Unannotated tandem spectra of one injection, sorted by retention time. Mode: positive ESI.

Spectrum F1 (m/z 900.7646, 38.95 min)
strong (>30%): 73.9480 100.1150
medium (5-30%): 601.5751 646.5370 574.5251 184.0080 644.4371 616.6870 570.9070 247.0861

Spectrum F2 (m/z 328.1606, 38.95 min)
strong (>30%): 239.0051 221.0370
medium (5-30%): 224.9810 99.0130 154.1030 252.0411 95.0700 153.1071 109.1160 91.0060

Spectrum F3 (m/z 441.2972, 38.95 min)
strong (>30%): 98.9960 352.1190
medium (5-30%): 381.3240 159.0360
weak (<5%): 181.0980 315.1900 102.0591 265.1400

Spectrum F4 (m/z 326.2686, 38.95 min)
strong (>30%): 241.9861 88.0561 59.0011
medium (5-30%): 183.0441 120.9441 147.1190 71.0770 164.9601 95.0470 174.9550

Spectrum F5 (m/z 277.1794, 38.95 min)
strong (>30%): 236.2620 56.9231 222.1211 60.0150 235.1990
medium (5-30%): 250.1830 57.9851 156.9090 160.1480 162.9970

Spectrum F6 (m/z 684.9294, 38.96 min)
strong (>30%): 430.0570 360.0260 356.1340 358.8510 553.0050 355.0130 225.0351 239.0111
medium (5-30%): 518.6541 359.2510

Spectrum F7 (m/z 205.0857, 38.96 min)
strong (>30%): 149.9930 122.0330 159.9910 187.8801 119.0440 56.9041 149.0020 88.0600 177.9471 81.0780

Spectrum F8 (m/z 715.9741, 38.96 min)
strong (>30%): 511.8651 385.7990 427.7721 580.0120 469.8880 607.0330 543.8851 484.8500 515.9150 400.8110

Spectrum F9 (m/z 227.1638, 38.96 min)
strong (>30%): 54.9660 83.0431
medium (5-30%): 72.9240

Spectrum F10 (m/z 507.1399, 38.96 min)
strong (>30%): 381.8391 123.0340 423.7521 353.9110
medium (5-30%): 381.3260 368.0030 479.8650 490.3250 124.0680 400.1660

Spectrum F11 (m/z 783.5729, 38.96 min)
strong (>30%): 184.0580
medium (5-30%): 185.0661
weak (<5%): 600.5220 86.1161

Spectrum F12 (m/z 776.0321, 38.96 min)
strong (>30%): 512.9460 718.0590 516.9070 544.9690 471.0110 428.7860 580.9091 485.9081 593.9401 608.0030

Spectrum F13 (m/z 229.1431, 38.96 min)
strong (>30%): 100.0991 69.0410
medium (5-30%): 55.0110 88.0930 114.0620 108.0100 115.0600 57.0240 95.1120 150.9881

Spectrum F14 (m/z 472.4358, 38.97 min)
strong (>30%): 356.7880 102.0640 231.1430 88.0540 375.0050
medium (5-30%): 57.0021 126.9391 358.1660 412.3290 199.1130

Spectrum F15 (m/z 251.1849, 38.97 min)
strong (>30%): 58.9561 235.0851 234.0170 56.9050 195.9951
medium (5-30%): 224.1300 101.0010 99.1100 60.0200 94.8810

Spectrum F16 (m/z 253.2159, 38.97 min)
strong (>30%): 197.0770 98.9161 57.0120 95.0020 141.0380 81.0200 68.9820 179.0681 109.1190 97.0910

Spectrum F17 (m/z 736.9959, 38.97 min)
strong (>30%): 658.9641 553.0390 510.8550 585.1140 426.9510 468.8170 384.8650
medium (5-30%): 525.9750 616.8870 552.2690

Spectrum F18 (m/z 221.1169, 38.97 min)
strong (>30%): 91.0230 73.0330 92.0380 73.9790
medium (5-30%): 138.1130 179.9610 86.9760 57.0231 166.0520 161.9980

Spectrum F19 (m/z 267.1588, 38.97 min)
strong (>30%): 57.0241 95.0441 109.0980 249.0571 98.9311 165.0831 71.0141
medium (5-30%): 97.0780 69.0830 151.1380

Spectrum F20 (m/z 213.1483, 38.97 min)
strong (>30%): 68.9641 56.9790 98.9681 171.0330 185.0970 110.9940 121.0691 153.0660 157.0941 97.1001

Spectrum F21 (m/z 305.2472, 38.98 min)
strong (>30%): 111.1421 69.0180
medium (5-30%): 98.9930 112.9010 199.0610 54.9201 71.0620
weak (<5%): 85.1130 286.2961 56.9840

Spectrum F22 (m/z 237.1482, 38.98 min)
strong (>30%): 220.0690 58.9350 95.0971 56.9250 81.0900 181.0910 107.0871 105.0160 149.1100 68.9381

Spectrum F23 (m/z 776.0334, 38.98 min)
strong (>30%): 718.8900 513.9210 545.8970 517.8790 471.8810 271.0941 429.7711 608.9941 387.8950 594.9340

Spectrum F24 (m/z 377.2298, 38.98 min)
strong (>30%): 336.2330 102.0870
medium (5-30%): 179.0300 274.1221 128.9140 251.2110 300.0890 318.1190 135.1311 148.9130

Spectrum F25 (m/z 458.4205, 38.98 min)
strong (>30%): 308.2370 127.0910 203.1040 180.9791 198.9991
medium (5-30%): 88.0801 109.0530 153.1210 139.0750 359.0150

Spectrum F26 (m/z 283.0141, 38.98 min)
strong (>30%): 142.0381 88.0441
medium (5-30%): 54.9670

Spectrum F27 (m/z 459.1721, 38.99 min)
strong (>30%): 383.2920 159.0451 225.1071 226.0410 148.9870 150.0010 239.0410 240.1350 222.0400 299.8500

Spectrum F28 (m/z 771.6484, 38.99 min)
strong (>30%): 184.0750
medium (5-30%): 185.0200 647.5801 86.0611 163.1801
weak (<5%): 146.9900 507.7230 580.6030

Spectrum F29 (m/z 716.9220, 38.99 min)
strong (>30%): 512.0170 579.9380 427.8410 385.7510 606.8860 470.0091 515.8361 400.7760 543.8990
medium (5-30%): 384.7530

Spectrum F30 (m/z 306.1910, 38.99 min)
strong (>30%): 99.0900 88.0680
medium (5-30%): 72.9560 54.9280 95.0181 107.0590 221.9991 81.0430 163.1471 113.0301

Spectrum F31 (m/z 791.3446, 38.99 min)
strong (>30%): 519.4971 184.1190 495.5720 521.5150 493.3831 575.6010 577.5441 547.4161
medium (5-30%): 315.3391 95.1010

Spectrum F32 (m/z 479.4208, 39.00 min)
strong (>30%): 142.0331 88.1240
medium (5-30%): 223.1470 148.9830 226.0270 302.0710 241.1340 372.0780 149.8950 295.9810

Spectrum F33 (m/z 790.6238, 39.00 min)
strong (>30%): 184.0560
medium (5-30%): 185.0161 186.0610 731.7081
weak (<5%): 607.6400 731.3531 86.0351

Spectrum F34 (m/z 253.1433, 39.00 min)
strong (>30%): 253.1460 197.0710 98.9490 56.9351 141.0430 95.0810 109.0550
medium (5-30%): 179.0720 122.9451 83.0341

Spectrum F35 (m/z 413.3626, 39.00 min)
strong (>30%): 85.0231 301.1210 110.9900 71.0310 128.9950 189.0490 56.9890 147.0251 102.0851 357.1091

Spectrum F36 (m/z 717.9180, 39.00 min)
strong (>30%): 184.0830 658.9150
medium (5-30%): 608.9280 513.8590 581.7581 525.8470 567.8810 386.8830 429.9081 471.8470

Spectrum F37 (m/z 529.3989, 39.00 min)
strong (>30%): 184.1310 104.0191 529.4041
medium (5-30%): 511.4081 102.0921

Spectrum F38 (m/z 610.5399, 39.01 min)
strong (>30%): 354.9191 355.2340 575.4950 313.3051
medium (5-30%): 285.0070 91.0600 299.0260 339.3021 337.2910 239.0040

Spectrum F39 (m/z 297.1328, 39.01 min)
strong (>30%): 227.0090 225.0590 72.9170 54.9711 56.9850
medium (5-30%): 283.0041 228.9440 91.0610 281.0710 81.0640

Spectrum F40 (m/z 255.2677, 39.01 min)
strong (>30%): 57.0290 69.0730 199.2130 97.1151 83.0340 54.9250
medium (5-30%): 195.0560 109.1140 95.0380 173.1350

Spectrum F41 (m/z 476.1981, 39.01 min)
strong (>30%): 142.1160 240.0540 301.0510 372.2301 239.0490 298.0520
medium (5-30%): 149.0780 241.1741 242.0560 223.0911

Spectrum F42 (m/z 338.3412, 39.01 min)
strong (>30%): 100.1280 210.1580 221.1860 83.1200 165.0230 213.1851 249.1090 277.1150 284.2190 182.1510

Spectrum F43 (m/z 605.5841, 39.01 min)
strong (>30%): 571.6200 347.3350 346.3031 299.2350
medium (5-30%): 300.2510 95.0670 266.2220 284.1750 71.1050 149.1250

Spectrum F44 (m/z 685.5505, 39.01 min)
strong (>30%): 570.5650
medium (5-30%): 430.1060 429.2730 358.8070 360.1400 355.1830 184.0980 428.9460 356.1610 225.1820

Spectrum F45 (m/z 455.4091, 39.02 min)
strong (>30%): 231.1870 167.0740 71.0300
medium (5-30%): 123.1481 355.7810 357.7940 413.8761 357.4250 385.8300 177.1410

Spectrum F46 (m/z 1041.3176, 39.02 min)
strong (>30%): 552.9860 468.8560 525.8911 510.8530 426.9170 585.0330 483.7480 557.9731 440.7071
medium (5-30%): 356.9331

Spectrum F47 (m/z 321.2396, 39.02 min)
strong (>30%): 99.0220 97.1291 68.9890 83.0020 303.3021 111.1530 80.9820 95.1190 123.0590 149.0840

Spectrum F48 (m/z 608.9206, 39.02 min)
strong (>30%): 356.0641 355.0300
medium (5-30%): 510.8160 469.0180 284.9380 441.8121 73.0690 426.6900 514.6580 298.9530

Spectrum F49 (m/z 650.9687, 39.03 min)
strong (>30%): 550.0701 507.9151 353.7700 465.8951 441.7271 382.0480 400.4190
medium (5-30%): 371.8771 549.7321 383.7861

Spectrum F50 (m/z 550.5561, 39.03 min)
strong (>30%): 239.0060 221.0701 225.0341 295.1160 299.0350 369.0960
medium (5-30%): 149.0600 166.9790 354.9080 226.9541

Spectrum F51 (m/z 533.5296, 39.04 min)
strong (>30%): 533.5330 225.0570 299.0250 149.1131 221.0100
medium (5-30%): 284.7120 238.9771 237.1860 83.0890 219.1480

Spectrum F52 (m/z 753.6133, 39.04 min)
strong (>30%): 184.0760
medium (5-30%): 185.0800 186.0470 570.6550
weak (<5%): 86.0881

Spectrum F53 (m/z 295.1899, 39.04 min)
strong (>30%): 225.0690
medium (5-30%): 91.0411 72.9921 226.9890 56.9331 221.1711
weak (<5%): 249.1780 277.1560

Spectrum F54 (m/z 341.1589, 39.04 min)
strong (>30%): 99.0200 73.0021 91.0021
medium (5-30%): 325.0330 56.9650 55.0010 71.0991 97.0900 285.1150 95.0810

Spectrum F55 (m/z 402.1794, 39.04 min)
strong (>30%): 99.0790 296.1480 226.0300 225.0310 239.9980 222.1030 299.9750 100.0590 221.1700 238.9740

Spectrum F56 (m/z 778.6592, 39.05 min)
strong (>30%): 271.0420 491.3870 254.9670 239.1160
medium (5-30%): 654.5770 184.1460 507.2900 243.1130 595.5560 719.1860

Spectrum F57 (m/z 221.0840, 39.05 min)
strong (>30%): 148.9570
medium (5-30%): 91.0411 72.9621 93.0391 177.0531 56.9790 209.0140 75.0660 121.0700
weak (<5%): 95.1230

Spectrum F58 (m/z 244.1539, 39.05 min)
strong (>30%): 83.0540 54.9600
medium (5-30%): 73.0790 159.9640 170.0470 215.8480 226.0360 56.9871 188.1730 114.0260

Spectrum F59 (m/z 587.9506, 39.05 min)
strong (>30%): 356.0110 471.7531 429.7390 388.0510 387.4710 439.7430 514.0760 398.0800 371.0481 440.1160

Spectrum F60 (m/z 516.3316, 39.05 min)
strong (>30%): 355.3311 119.0411 327.2420
medium (5-30%): 85.0191 415.2360 154.9821 100.0730 134.8710 500.9720 94.8820

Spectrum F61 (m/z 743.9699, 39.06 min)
strong (>30%): 620.9390 538.9880 511.8640 454.8060 412.7491 496.7081
medium (5-30%): 427.7690 183.9860 497.0270 384.7930

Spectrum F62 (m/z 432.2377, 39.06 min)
strong (>30%): 119.1060 135.0871
medium (5-30%): 146.9890 99.0690 166.8811 129.0761
weak (<5%): 107.0960 415.2130 281.0520 397.3391

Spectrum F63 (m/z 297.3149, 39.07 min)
strong (>30%): 227.0620 54.9641 56.8931 225.0990 81.0950
medium (5-30%): 72.9521 226.0130 110.9840 283.0690 69.0620

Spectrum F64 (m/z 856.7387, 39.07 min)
strong (>30%): 673.5610 184.0391 856.7430
medium (5-30%): 797.5671 559.4770 599.5430 561.4780 81.0970 601.5020 86.0820

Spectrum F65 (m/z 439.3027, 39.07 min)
strong (>30%): 383.1801 327.0950
medium (5-30%): 379.3490 56.9690 102.1200 121.0150
weak (<5%): 70.9650 84.9601 421.0781 109.0660

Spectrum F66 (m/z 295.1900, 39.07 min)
strong (>30%): 226.0031 224.9960 91.0350
medium (5-30%): 92.0911 227.9630 72.9341 56.9890 86.9031 227.0540 250.0900

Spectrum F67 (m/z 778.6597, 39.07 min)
strong (>30%): 270.9841 596.5940 272.0570 720.5280 254.9660 655.5541 243.0700 508.3570 184.1151 519.7540

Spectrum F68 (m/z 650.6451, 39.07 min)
strong (>30%): 550.9770 508.9120 466.7770 523.8511 632.5800 424.9310
medium (5-30%): 382.8271 252.1741 183.9730 481.9840

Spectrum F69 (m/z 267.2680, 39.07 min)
strong (>30%): 57.0061 109.0750
medium (5-30%): 95.0551 68.9910 81.0320 121.1070 123.0600 97.0530 107.1060 99.1080

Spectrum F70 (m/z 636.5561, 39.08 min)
strong (>30%): 339.2650 337.2530 428.7730 264.2620 184.0750 485.1530 512.9060 511.9221 601.5050 386.7841

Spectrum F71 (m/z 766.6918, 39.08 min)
strong (>30%): 184.0760
medium (5-30%): 493.4651 521.5530 467.4590 495.4211 577.5820 523.5081 549.4450
weak (<5%): 551.5400 86.0441

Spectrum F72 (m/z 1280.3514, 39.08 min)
strong (>30%): 299.0551 300.9571 238.9720 358.8820 224.9740 357.1080 167.1520 239.9200 356.1281 285.0870

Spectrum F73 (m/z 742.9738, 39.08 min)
strong (>30%): 537.8420 184.0760 619.8260 510.9680 453.7460
medium (5-30%): 496.0120 411.8370 577.8180 510.0570 468.7271

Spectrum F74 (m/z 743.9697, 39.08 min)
strong (>30%): 622.0001 539.9810 184.0540 512.8140 497.9130 455.8490
medium (5-30%): 413.7280 470.7070 579.9260 428.8641

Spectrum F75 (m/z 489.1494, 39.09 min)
strong (>30%): 123.0580 411.1060 105.0500 419.0290 400.9060 74.0090 377.0751 72.9930
medium (5-30%): 364.2361 403.3251

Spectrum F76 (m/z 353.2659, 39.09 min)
strong (>30%): 99.0591 99.9970
medium (5-30%): 56.9421 335.2180 54.9820 283.0511 100.9691 271.1911 95.1340 69.0950

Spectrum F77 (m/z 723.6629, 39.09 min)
strong (>30%): 369.3330 146.9311
medium (5-30%): 540.4570 599.4091 599.7280 135.0920 577.5550 81.0510 109.0590 369.7010

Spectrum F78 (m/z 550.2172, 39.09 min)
strong (>30%): 384.6850 426.7841 468.9220 356.7930 385.1201
medium (5-30%): 510.9280 241.0570 240.0560 239.1480 371.1371

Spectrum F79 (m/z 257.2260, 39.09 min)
strong (>30%): 56.9840 68.9880 201.0741 109.1060 183.1040 54.9930 108.0420
medium (5-30%): 71.0240 173.1090 197.0900

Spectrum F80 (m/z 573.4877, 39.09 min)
strong (>30%): 95.0940 81.0021 109.0691 83.0481 67.0381 121.0390 123.0760 69.0210 237.1740 135.1630

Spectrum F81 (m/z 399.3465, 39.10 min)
strong (>30%): 267.2021 277.1841 88.0790 249.1470 56.9860 372.7621 356.7770 110.9960 295.1640 239.0000

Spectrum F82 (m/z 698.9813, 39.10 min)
strong (>30%): 239.1450 225.0940 221.0871 299.8910 298.9821 295.0900 370.1371 240.0940 221.9730 225.9230

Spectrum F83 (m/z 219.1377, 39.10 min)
strong (>30%): 100.0320 156.0011 112.0340 111.0790
medium (5-30%): 174.0270 54.9450 154.9590 83.9870 101.1320 82.9381

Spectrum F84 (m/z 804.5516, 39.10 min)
strong (>30%): 621.5640 745.5270
medium (5-30%): 184.0520 599.6500 86.0841 146.8891
weak (<5%): 313.2490 607.5850

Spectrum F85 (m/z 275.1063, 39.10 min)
strong (>30%): 104.9710 197.1010 257.1040
medium (5-30%): 123.0610 201.2070 56.9490 95.0051 148.9120 107.0650 121.0600

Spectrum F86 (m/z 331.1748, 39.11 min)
strong (>30%): 99.0370
medium (5-30%): 177.1020 149.0330 313.2870 108.0500 91.0160 56.9920 229.2190 109.1360 54.8950

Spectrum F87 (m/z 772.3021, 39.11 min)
strong (>30%): 184.0771 238.9521 221.0320 295.1100 225.0170
medium (5-30%): 369.1470 299.0290 166.9941 506.7720 538.8831

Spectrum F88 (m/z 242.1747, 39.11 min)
strong (>30%): 56.9510 88.0120 199.9660 185.9540 111.0160 68.9410 86.0540 181.9660 54.9771 83.0440

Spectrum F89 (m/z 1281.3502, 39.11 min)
strong (>30%): 298.9211 167.0860 360.9870 302.1600 359.3000 301.0560 284.9821 361.9870 239.1840 299.3591

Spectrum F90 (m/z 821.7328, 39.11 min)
strong (>30%): 183.9940 638.5010
medium (5-30%): 762.5380 523.4620 765.7510 522.3871 520.4380 359.1771 95.0310 598.6340

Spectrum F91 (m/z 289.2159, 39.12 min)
strong (>30%): 98.9970
medium (5-30%): 271.1290 160.8260 56.9090 120.9181 95.1150 54.9880 253.1420 69.0780 173.1331

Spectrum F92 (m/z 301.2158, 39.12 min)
strong (>30%): 283.1530 172.9521 254.9600 68.9540 241.1840 99.0400 54.8910 135.0511 241.8010 113.0411

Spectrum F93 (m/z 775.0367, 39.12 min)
strong (>30%): 315.2640 509.9180 467.8770 541.9600 314.2800 513.8651 577.9110 425.7740 604.9520 714.9951

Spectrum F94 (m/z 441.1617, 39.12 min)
strong (>30%): 98.9930 352.1490
medium (5-30%): 159.0410 356.7470 370.6600
weak (<5%): 381.1550 181.0110 357.2260 109.1150 398.9070

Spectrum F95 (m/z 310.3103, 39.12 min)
strong (>30%): 101.0311 58.9011 57.0090 97.0540
medium (5-30%): 59.9371 69.0040 123.1230 109.0551 293.2470 80.9420

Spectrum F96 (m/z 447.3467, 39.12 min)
strong (>30%): 148.9880 362.0601 85.0880 149.9881
medium (5-30%): 86.0860 56.9220 166.9890 71.0040 91.0480 360.9771

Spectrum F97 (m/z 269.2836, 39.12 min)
strong (>30%): 99.0451
medium (5-30%): 54.9131 57.0150 81.0231
weak (<5%): 68.9431 83.1130 95.1300

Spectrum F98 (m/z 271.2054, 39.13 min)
strong (>30%): 142.1250 228.9670 57.0170 95.0960 147.0440 123.1310 130.0370 71.0271 215.1540 88.0630

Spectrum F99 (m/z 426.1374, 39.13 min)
strong (>30%): 356.0291 228.9801 271.0760 383.6870 100.9780
medium (5-30%): 348.9821 384.1390 369.6860 397.7121 408.3040

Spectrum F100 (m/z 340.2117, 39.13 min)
strong (>30%): 57.0021 210.1200 165.0420 213.1850 100.1190 249.2090 227.2130 123.0900
medium (5-30%): 68.9640 277.0641

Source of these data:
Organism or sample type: Homo sapiens
Instrument: Orbitrap Eclipse
Study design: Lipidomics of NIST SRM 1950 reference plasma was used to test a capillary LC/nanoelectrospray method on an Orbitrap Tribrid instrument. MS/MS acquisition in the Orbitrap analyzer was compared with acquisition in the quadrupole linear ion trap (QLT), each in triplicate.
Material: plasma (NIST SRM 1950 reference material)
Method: MS/MS in quadrupole linear ion trap
Dataset: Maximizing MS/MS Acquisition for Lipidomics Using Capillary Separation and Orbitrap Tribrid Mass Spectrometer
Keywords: lipidomics, nanoLC, tribrid instrument
